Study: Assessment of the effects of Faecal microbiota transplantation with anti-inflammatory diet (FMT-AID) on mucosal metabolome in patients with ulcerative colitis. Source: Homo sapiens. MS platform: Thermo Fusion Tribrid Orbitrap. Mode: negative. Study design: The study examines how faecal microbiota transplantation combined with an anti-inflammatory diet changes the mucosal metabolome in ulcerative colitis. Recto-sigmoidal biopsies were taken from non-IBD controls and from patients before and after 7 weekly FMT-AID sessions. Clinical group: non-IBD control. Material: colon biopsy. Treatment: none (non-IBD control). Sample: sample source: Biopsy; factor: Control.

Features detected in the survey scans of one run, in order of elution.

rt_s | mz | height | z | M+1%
681 | 424.2769 | 2.4e4 | - | -
681 | 461.2231 | 2.2e4 | - | -
681 | 460.1934 | 2.2e4 | - | -
681 | 608.4307 | 2.1e4 | - | -
682 | 344.2810 | 2.4e5 | - | -
682 | 309.2802 | 2.2e5 | 1 | 21
682 | 434.3051 | 8.0e4 | - | -
682 | 556.3052 | 6.9e4 | - | -
682 | 334.2522 | 6.7e4 | - | -
682 | 173.9261 | 1.8e4 | - | -
682 | 383.3535 | 1.7e4 | - | -
682 | 695.5038 | 1.5e4 | - | -
684 | 436.3018 | 1.4e5 | - | -
684 | 409.2056 | 7.6e4 | - | -
684 | 520.3780 | 5.2e4 | 1 | 35
684 | 327.2908 | 4.3e4 | - | -
684 | 622.3352 | 3.9e4 | - | -
684 | 496.2398 | 3.1e4 | - | -
684 | 381.3379 | 1.9e4 | - | -
684 | 447.3482 | 1.7e4 | - | -
684 | 378.2774 | 1.6e4 | - | -
686 | 327.1272 | 2.5e5 | - | -
686 | 409.2731 | 2.3e5 | 1 | 19
686 | 572.2590 | 1.3e5 | 1 | 25
686 | 417.3339 | 9.7e4 | - | -
686 | 468.3102 | 9.6e4 | - | -
686 | 486.2996 | 8.8e4 | - | -
686 | 494.2427 | 8.7e4 | - | -
686 | 325.2174 | 6.6e4 | - | -
686 | 109.0707 | 4.2e4 | - | -
686 | 521.2615 | 4.2e4 | - | -
686 | 375.1328 | 4.1e4 | - | -
686 | 437.2377 | 3.3e4 | - | -
686 | 566.2415 | 2.8e4 | - | -
686 | 325.2752 | 2.7e4 | - | -
686 | 621.3127 | 2.4e4 | - | -
686 | 546.3177 | 2.1e4 | - | -
686 | 383.3172 | 1.5e4 | - | -
688 | 257.2276 | 2.6e5 | - | -
688 | 227.2017 | 1.7e5 | - | -
688 | 534.2819 | 1.3e5 | - | -
688 | 437.1928 | 1.2e5 | - | -
688 | 337.1943 | 9.8e4 | - | -
688 | 117.9247 | 8.2e4 | - | -
688 | 449.1489 | 6.3e4 | - | -
688 | 433.3193 | 4.7e4 | - | -
688 | 431.1764 | 4.4e4 | - | -
688 | 546.3936 | 3.7e4 | - | -
688 | 356.1302 | 2.8e4 | - | -
688 | 397.2061 | 2.8e4 | - | -
688 | 427.1799 | 2.6e4 | - | -
688 | 430.1460 | 2.6e4 | - | -
688 | 721.5515 | 2.5e4 | - | -
688 | 415.1450 | 2.5e4 | - | -
688 | 554.3267 | 2.2e4 | - | -
688 | 342.2652 | 2.1e4 | - | -
688 | 748.5143 | 1.7e4 | - | -
688 | 266.1609 | 1.7e4 | - | -
688 | 263.1655 | 1.7e4 | - | -
688 | 765.5779 | 1.4e4 | - | -
689 | 359.2960 | 3.0e5 | 1 | 22
689 | 789.2258 | 2.9e5 | 1 | 43
689 | 377.1430 | 1.9e5 | - | -
689 | 337.3116 | 1.4e5 | 1 | 23
689 | 375.2756 | 1.0e5 | - | -
689 | 365.2468 | 8.8e4 | - | -
689 | 576.3291 | 7.8e4 | - | -
689 | 594.3398 | 6.4e4 | - | -
689 | 703.2796 | 6.1e4 | - | -
689 | 572.2982 | 5.5e4 | - | -
689 | 395.2419 | 4.9e4 | - | -
689 | 720.2695 | 4.4e4 | - | -
689 | 285.2437 | 3.3e4 | - | -
689 | 660.3506 | 3.1e4 | - | -
689 | 583.3795 | 2.6e4 | - | -
689 | 363.2312 | 2.3e4 | - | -
689 | 449.3131 | 2.1e4 | - | -
689 | 693.2507 | 2.0e4 | - | -
689 | 301.2035 | 1.8e4 | - | -
689 | 499.3112 | 1.7e4 | - | -
689 | 747.5197 | 1.5e4 | - | -
689 | 407.2575 | 1.3e4 | - | -
689 | 267.1439 | 1.3e4 | - | -
691 | 345.2051 | 9.5e4 | - | -
691 | 340.2038 | 8.0e4 | - | -
691 | 339.2154 | 7.4e4 | - | -
691 | 358.2426 | 6.6e4 | - | -
691 | 425.1487 | 5.6e4 | - | -
691 | 407.1759 | 4.2e4 | - | -
691 | 413.1929 | 4.1e4 | - | -
691 | 489.2862 | 3.5e4 | - | -
691 | 283.1375 | 3.3e4 | - | -
691 | 354.1508 | 3.3e4 | - | -
691 | 355.1954 | 2.5e4 | - | -
691 | 467.2480 | 2.0e4 | - | -
691 | 288.6168 | 1.9e4 | - | -
691 | 717.5200 | 1.7e4 | - | -
691 | 341.1962 | 1.6e4 | - | -
691 | 544.2679 | 1.6e4 | - | -
691 | 313.1759 | 1.5e4 | - | -
693 | 114.9341 | 2.2e5 | - | -
693 | 98.9390 | 1.9e5 | - | -
693 | 667.4734 | 1.7e5 | 1 | 49
693 | 133.9234 | 1.2e5 | - | -
693 | 102.9319 | 1.1e5 | - | -
693 | 369.1745 | 1.0e5 | - | -
693 | 538.2252 | 6.8e4 | - | -
693 | 117.9359 | 6.2e4 | - | -
693 | 581.5271 | 5.6e4 | 1 | 43
693 | 550.3525 | 4.9e4 | - | -
693 | 269.2489 | 4.9e4 | - | -
693 | 598.5174 | 4.7e4 | 1 | 40
693 | 321.2438 | 4.2e4 | - | -
693 | 365.1409 | 4.2e4 | - | -
693 | 571.4983 | 3.9e4 | - | -
693 | 393.1723 | 3.7e4 | - | -
693 | 503.2152 | 3.0e4 | - | -
693 | 456.2515 | 1.9e4 | - | -
693 | 97.9312 | 1.8e4 | - | -
693 | 276.1607 | 1.7e4 | - | -
693 | 291.1643 | 1.7e4 | - | -
693 | 295.1375 | 1.7e4 | - | -
693 | 787.2320 | 1.5e4 | - | -
695 | 479.2248 | 9.6e4 | 1 | 26
695 | 489.2536 | 9.4e4 | 1 | 25
695 | 369.2108 | 6.2e4 | - | -
695 | 410.3281 | 4.7e4 | - | -
695 | 506.2436 | 3.4e4 | - | -
695 | 130.9468 | 3.4e4 | - | -
695 | 398.2138 | 3.2e4 | - | -
695 | 134.9216 | 2.5e4 | - | -
695 | 584.5269 | 2.2e4 | - | -
695 | 453.2323 | 2.0e4 | - | -
695 | 269.1314 | 1.7e4 | - | -
695 | 574.4982 | 1.6e4 | - | -
695 | 173.0817 | 1.4e4 | - | -
695 | 194.0458 | 1.4e4 | - | -
695 | 450.2715 | 1.3e4 | - | -
696 | 370.2968 | 1.5e5 | 1 | 21
696 | 562.2251 | 1.2e5 | 1 | 34
696 | 598.2748 | 8.8e4 | - | -
696 | 580.3629 | 8.6e4 | 1 | 23
696 | 360.2679 | 6.0e4 | - | -
696 | 520.2582 | 5.1e4 | - | -
696 | 217.9524 | 1.7e4 | - | -
696 | 522.2548 | 1.5e4 | - | -
698 | 592.2578 | 3.4e4 | - | -
698 | 436.1930 | 2.8e4 | - | -
698 | 452.1881 | 2.5e4 | - | -
698 | 505.2106 | 1.9e4 | - | -
698 | 443.2404 | 1.6e4 | - | -
700 | 548.2980 | 1.6e5 | 1 | 22
700 | 805.2210 | 1.6e5 | 1 | 37
700 | 492.3102 | 1.5e5 | 1 | 24
700 | 407.1900 | 1.4e5 | 1 | 19
700 | 546.2822 | 1.0e5 | - | -
700 | 719.2746 | 4.8e4 | - | -
700 | 580.2358 | 4.7e4 | - | -
700 | 455.1955 | 4.2e4 | - | -
700 | 437.2227 | 4.2e4 | - | -
700 | 375.2522 | 3.8e4 | - | -
700 | 494.3259 | 3.3e4 | - | -
700 | 758.4531 | 3.1e4 | - | -
700 | 736.2648 | 2.2e4 | - | -
700 | 672.5073 | 2.1e4 | - | -
700 | 616.2854 | 2.1e4 | - | -
700 | 353.2703 | 1.6e4 | - | -
700 | 457.1914 | 1.5e4 | - | -
702 | 353.1431 | 2.1e5 | - | -
702 | 254.6231 | 1.3e5 | - | -
702 | 401.1486 | 8.5e4 | - | -
702 | 383.1757 | 6.8e4 | - | -
702 | 530.3258 | 5.9e4 | 1 | 33
702 | 744.4244 | 5.0e4 | 1 | 43
702 | 403.1439 | 4.2e4 | - | -
702 | 321.2051 | 4.1e4 | - | -
702 | 451.1634 | 3.8e4 | - | -
702 | 734.3954 | 3.2e4 | 1 | 57
702 | 398.1409 | 2.7e4 | - | -
702 | 389.1928 | 2.5e4 | - | -
702 | 440.1513 | 2.3e4 | - | -
702 | 367.1981 | 2.2e4 | - | -
702 | 423.1854 | 2.0e4 | - | -
703 | 622.4099 | 2.4e5 | 1 | 29
703 | 804.5777 | 1.1e5 | 1 | 43
703 | 353.3066 | 7.8e4 | - | -
703 | 365.2468 | 6.5e4 | - | -
703 | 599.3213 | 6.0e4 | 1 | 28
703 | 379.1568 | 4.1e4 | - | -
703 | 504.3465 | 3.5e4 | - | -
703 | 496.2685 | 2.9e4 | - | -
703 | 429.1956 | 1.9e4 | - | -
703 | 690.3975 | 1.8e4 | - | -
703 | 788.5818 | 1.6e4 | - | -
703 | 334.9070 | 1.6e4 | - | -
703 | 835.5364 | 1.5e4 | - | -
703 | 511.3045 | 1.4e4 | - | -
705 | 660.3696 | 1.9e5 | 1 | 44
705 | 518.2870 | 8.0e4 | - | -
705 | 574.4233 | 8.0e4 | 1 | 31
705 | 382.1458 | 6.8e4 | - | -
705 | 480.3462 | 6.6e4 | 1 | 26
705 | 102.9334 | 3.7e4 | - | -
705 | 148.9186 | 3.4e4 | - | -
705 | 148.9388 | 3.1e4 | - | -
705 | 620.3554 | 3.0e4 | - | -
705 | 542.3386 | 2.8e4 | - | -
705 | 155.0016 | 2.8e4 | - | -
705 | 833.5201 | 1.9e4 | - | -
705 | 789.5502 | 1.8e4 | - | -
705 | 550.2253 | 1.8e4 | - | -
705 | 100.9359 | 1.6e4 | - | -
705 | 591.4137 | 1.4e4 | - | -
705 | 90.9334 | 1.3e4 | - | -
707 | 401.2913 | 1.4e5 | 1 | 18
707 | 391.2627 | 8.6e4 | - | -
707 | 255.1248 | 3.8e4 | - | -
707 | 393.2597 | 2.4e4 | - | -
707 | 104.9289 | 1.4e4 | - | -
709 | 520.3779 | 1.2e5 | 1 | 26
709 | 146.9232 | 9.3e4 | - | -
709 | 522.2845 | 9.0e4 | - | -
709 | 532.3029 | 8.4e4 | 1 | 25
709 | 378.9189 | 6.2e4 | - | -
709 | 471.2427 | 5.7e4 | - | -
709 | 198.9315 | 5.5e4 | - | -
709 | 260.9023 | 4.6e4 | - | -
709 | 492.3468 | 4.6e4 | - | -
709 | 506.3260 | 4.2e4 | - | -
709 | 506.1970 | 3.4e4 | - | -
709 | 446.9064 | 2.8e4 | - | -
709 | 372.9019 | 2.7e4 | - | -
709 | 130.9469 | 2.5e4 | - | -
709 | 426.2270 | 2.1e4 | - | -
709 | 469.2271 | 1.9e4 | - | -
709 | 498.2902 | 1.7e4 | - | -
709 | 477.2822 | 1.6e4 | - | -
709 | 774.5303 | 1.5e4 | - | -
709 | 362.9412 | 1.4e4 | - | -
710 | 510.2537 | 1.5e5 | 1 | 27
710 | 524.3000 | 7.5e4 | 1 | 29
710 | 514.2851 | 6.6e4 | 1 | 29
710 | 304.9143 | 6.6e4 | - | -
710 | 322.8871 | 4.4e4 | - | -
710 | 788.5463 | 4.0e4 | - | -
710 | 512.2695 | 3.8e4 | - | -
710 | 544.3781 | 3.1e4 | - | -
710 | 602.3450 | 2.9e4 | - | -
710 | 372.1170 | 2.7e4 | - | -
710 | 390.8747 | 2.1e4 | - | -
710 | 564.2409 | 1.9e4 | - | -
710 | 618.3785 | 1.7e4 | - | -
710 | 447.1350 | 1.6e4 | - | -
712 | 135.0310 | 4.5e4 | - | -
712 | 528.2642 | 4.1e4 | - | -
712 | 130.9292 | 3.3e4 | - | -
712 | 396.8915 | 2.7e4 | - | -
712 | 885.5516 | 2.4e4 | 1 | 53
712 | 159.9468 | 2.3e4 | - | -
712 | 328.8899 | 2.3e4 | - | -
712 | 214.0485 | 1.7e4 | - | -
712 | 114.9898 | 1.5e4 | - | -
714 | 192.9287 | 1.8e5 | - | -
714 | 310.9313 | 1.4e5 | - | -
714 | 160.9765 | 8.2e4 | - | -
714 | 208.9214 | 5.8e4 | - | -
714 | 178.9488 | 3.6e4 | - | -
714 | 259.9339 | 3.1e4 | - | -
714 | 523.2878 | 2.6e4 | - | -
714 | 262.9119 | 2.4e4 | - | -
714 | 171.9467 | 2.3e4 | - | -
714 | 440.8895 | 2.2e4 | - | -
714 | 325.1484 | 1.9e4 | - | -
714 | 484.2377 | 1.8e4 | - | -
714 | 472.2464 | 1.6e4 | - | -
714 | 209.9190 | 1.6e4 | - | -
714 | 514.8937 | 1.5e4 | - | -
714 | 344.1574 | 1.4e4 | - | -
716 | 146.9612 | 8.7e4 | - | -
716 | 194.9242 | 6.1e4 | - | -
716 | 243.0334 | 3.6e4 | - | -
716 | 182.8998 | 2.2e4 | - | -
716 | 136.8942 | 2.1e4 | - | -
716 | 318.8753 | 1.7e4 | - | -
716 | 136.9321 | 1.6e4 | - | -
716 | 324.8829 | 1.6e4 | - | -
716 | 261.0592 | 1.5e4 | - | -
716 | 300.8519 | 1.4e4 | - | -
717 | 166.9241 | 9.7e4 | - | -
717 | 146.9232 | 8.5e4 | - | -
717 | 260.9164 | 6.0e4 | - | -
717 | 328.9040 | 5.6e4 | - | -
717 | 284.8779 | 3.4e4 | - | -
717 | 171.0120 | 3.3e4 | - | -
717 | 237.9243 | 2.3e4 | - | -
717 | 408.2164 | 2.1e4 | - | -
717 | 245.0490 | 2.1e4 | - | -
717 | 134.8750 | 2.0e4 | - | -
717 | 216.9219 | 2.0e4 | - | -
717 | 270.8622 | 1.7e4 | - | -
717 | 250.8877 | 1.7e4 | - | -
717 | 180.8619 | 1.5e4 | - | -
717 | 158.8922 | 1.4e4 | - | -
717 | 131.0711 | 1.4e4 | - | -
717 | 134.8967 | 1.3e4 | - | -
719 | 170.8331 | 2.4e5 | - | -
719 | 168.8361 | 1.6e5 | - | -
719 | 187.0069 | 1.2e5 | - | -
719 | 172.8301 | 1.2e5 | - | -
719 | 200.8588 | 7.6e4 | - | -
719 | 115.9229 | 5.9e4 | - | -
719 | 174.8290 | 4.2e4 | - | -
719 | 136.8628 | 3.9e4 | - | -
719 | 124.8944 | 3.5e4 | - | -
719 | 188.9027 | 2.7e4 | - | -
719 | 288.9368 | 2.6e4 | - | -
719 | 136.8720 | 2.2e4 | - | -
719 | 176.9601 | 1.9e4 | - | -
719 | 217.9010 | 1.9e4 | - | -
719 | 197.0090 | 1.9e4 | - | -
719 | 268.8685 | 1.9e4 | - | -
719 | 189.8613 | 1.8e4 | - | -
719 | 138.8898 | 1.7e4 | - | -
719 | 201.8589 | 1.7e4 | - | -
719 | 183.8560 | 1.6e4 | - | -
719 | 266.9192 | 1.5e4 | - | -
719 | 344.0066 | 1.4e4 | - | -
719 | 162.8421 | 1.3e4 | - | -
721 | 215.9217 | 2.0e5 | - | -
721 | 191.9461 | 1.3e5 | - | -
721 | 185.9111 | 6.8e4 | - | -
721 | 257.9691 | 3.0e4 | - | -
721 | 181.9173 | 2.9e4 | - | -
721 | 153.0191 | 2.7e4 | - | -
721 | 257.0491 | 2.7e4 | - | -
721 | 172.8318 | 2.5e4 | - | -
721 | 230.8695 | 2.5e4 | - | -
721 | 330.8995 | 2.2e4 | - | -
721 | 243.8995 | 2.1e4 | - | -
721 | 216.8804 | 1.7e4 | - | -
723 | 191.9187 | 8.6e4 | - | -
723 | 293.7831 | 4.0e4 | - | -
723 | 137.8916 | 2.7e4 | - | -
723 | 249.8435 | 2.7e4 | - | -
723 | 327.9214 | 1.9e4 | - | -
723 | 306.0768 | 1.5e4 | - | -
723 | 259.8724 | 1.3e4 | - | -
724 | 199.8509 | 4.9e4 | - | -
724 | 291.7860 | 4.1e4 | - | -
724 | 219.8328 | 2.4e4 | - | -
724 | 98.9489 | 1.7e4 | - | -
724 | 156.8656 | 1.5e4 | - | -
724 | 347.0346 | 1.4e4 | - | -
724 | 209.9490 | 1.4e4 | - | -
724 | 229.9011 | 1.3e4 | - | -
726 | 164.9271 | 3.0e5 | - | -
726 | 136.8915 | 2.7e5 | - | -
726 | 153.8684 | 2.3e5 | - | -
726 | 269.8380 | 2.0e5 | - | -
726 | 135.8946 | 9.7e4 | - | -
726 | 145.9234 | 9.0e4 | - | -
726 | 216.8537 | 4.6e4 | - | -
726 | 177.9029 | 3.9e4 | - | -
726 | 131.9154 | 3.7e4 | - | -
726 | 132.9000 | 3.6e4 | - | -
726 | 142.9288 | 3.5e4 | - | -
726 | 368.8900 | 2.5e4 | - | -
726 | 174.9263 | 2.5e4 | - | -
726 | 364.1254 | 2.0e4 | - | -
726 | 229.8925 | 1.9e4 | - | -
726 | 261.7752 | 1.8e4 | - | -
726 | 169.0141 | 1.8e4 | - | -
726 | 345.8620 | 1.7e4 | - | -
726 | 279.7673 | 1.5e4 | - | -
726 | 277.7702 | 1.3e4 | - | -
726 | 236.8577 | 1.3e4 | - | -
728 | 173.9260 | 2.4e5 | - | -
728 | 129.9362 | 2.2e5 | 1 | 10
728 | 119.9073 | 2.0e5 | - | -
728 | 155.8655 | 1.4e5 | - | -
728 | 101.9411 | 7.7e4 | - | -
728 | 273.8320 | 5.4e4 | - | -
728 | 161.9134 | 3.0e4 | - | -
728 | 242.9759 | 2.9e4 | - | -
728 | 197.9631 | 2.9e4 | - | -
728 | 154.8685 | 2.4e4 | - | -
728 | 145.9415 | 1.8e4 | - | -
728 | 85.9463 | 1.7e4 | - | -
730 | 163.8972 | 2.6e5 | - | -
730 | 271.8350 | 1.8e5 | - | -
730 | 165.8942 | 7.2e4 | - | -
730 | 189.9314 | 3.5e4 | - | -
730 | 164.8973 | 2.8e4 | - | -
730 | 293.1756 | 1.5e4 | - | -
730 | 333.9383 | 1.4e4 | - | -
730 | 243.9470 | 1.3e4 | - | -
731 | 235.8581 | 6.8e4 | - | -
731 | 343.0034 | 5.2e4 | - | -
731 | 192.9933 | 4.0e4 | - | -
731 | 246.8865 | 3.4e4 | - | -
